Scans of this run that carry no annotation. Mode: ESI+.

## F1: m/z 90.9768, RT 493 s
56.965 100
79.018 8
88.023 12

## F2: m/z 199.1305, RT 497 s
55.935 8
88.969 7
90.948 2
114.972 14
125.003 4
125.961 7
128.951 40
135.946 10
146.961 40
153.956 16
158.961 10
176.971 2
199.130 100

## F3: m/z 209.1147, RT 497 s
50.946 2
84.960 41
102.970 11
125.986 4
136.817 2
143.997 12
162.007 3
167.081 3
168.077 18
209.115 100

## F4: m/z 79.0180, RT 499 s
56.965 100
58.505 5
67.510 34
76.515 41

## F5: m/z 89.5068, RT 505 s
56.965 100
72.937 7
79.018 8
87.004 38

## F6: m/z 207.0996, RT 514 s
84.960 100
92.082 6
102.970 25
120.981 9
125.986 15
143.997 29
162.007 8

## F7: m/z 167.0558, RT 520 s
84.960 15
111.021 100
139.052 18
167.056 7

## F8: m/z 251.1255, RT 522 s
92.082 6
102.092 3
119.050 12
142.107 2
173.970 4
251.126 100

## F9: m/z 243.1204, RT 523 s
74.894 6
93.874 5
145.155 6
167.107 14
181.177 7
243.121 100

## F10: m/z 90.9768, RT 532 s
56.965 100
79.018 6
88.023 9

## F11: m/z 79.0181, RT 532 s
56.965 100
67.510 27
76.515 40

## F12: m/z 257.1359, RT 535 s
64.042 4
92.082 26
140.068 88
239.927 5
257.136 100

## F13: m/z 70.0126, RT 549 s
56.965 100
67.510 35

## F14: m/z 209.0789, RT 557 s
84.960 100
92.083 11
102.970 27
120.981 10
125.987 9
143.997 22
150.066 6
162.008 6
162.993 4
167.081 9
168.077 54

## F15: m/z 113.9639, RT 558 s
71.029 100
72.937 34
80.035 48
90.948 21
91.001 14
108.958 6

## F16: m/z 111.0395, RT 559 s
56.965 13
77.999 5
87.004 100
88.005 18
88.023 10
96.010 28
97.010 32
98.008 5
106.015 4

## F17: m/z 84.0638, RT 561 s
55.055 52
56.050 100
56.965 87
59.998 38
60.958 76
72.028 62
74.097 46

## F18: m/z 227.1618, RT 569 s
57.034 4
90.977 91
121.101 14
149.096 4
163.111 4
163.966 4
167.106 14
181.951 7
227.162 100

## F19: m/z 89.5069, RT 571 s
56.965 100
72.081 11
72.937 11
87.004 35

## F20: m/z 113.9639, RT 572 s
71.029 100
72.937 28
80.035 46
90.948 15
91.001 13
99.006 6

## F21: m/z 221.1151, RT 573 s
64.970 5
74.034 4
78.967 5
90.977 21
164.107 100
165.111 7
174.984 6
221.115 48

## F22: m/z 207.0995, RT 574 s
84.960 100
102.971 19
120.981 10
125.986 18
143.997 39
162.007 8

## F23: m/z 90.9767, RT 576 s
56.965 100
79.018 8
88.023 8

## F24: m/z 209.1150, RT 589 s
84.960 100
102.971 23
120.981 6
125.987 8
143.997 21
150.066 7
167.081 8
168.077 45
204.756 5
209.113 5

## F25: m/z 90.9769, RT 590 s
56.965 100
79.018 7
88.023 11

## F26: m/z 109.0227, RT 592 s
77.999 6
86.007 11
87.004 100
96.009 21

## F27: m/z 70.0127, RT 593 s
56.965 100
67.510 17

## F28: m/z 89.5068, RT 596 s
56.965 100
72.081 9
72.937 11
87.004 27

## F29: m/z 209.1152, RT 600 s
64.001 4
84.960 100
102.970 19
120.981 8
121.101 4
125.986 8
143.997 19
150.067 6
168.077 40

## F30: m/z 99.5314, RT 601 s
56.965 23
57.045 100
87.004 26
88.004 5
88.023 4
97.010 5

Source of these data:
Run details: method: positive mode, data-dependent MS2, Q Exactive; run type: pooled QC
Study: Metabolomics Workbench ST000288 - GNPS - Metabolomic profiling of AML Cell Lines
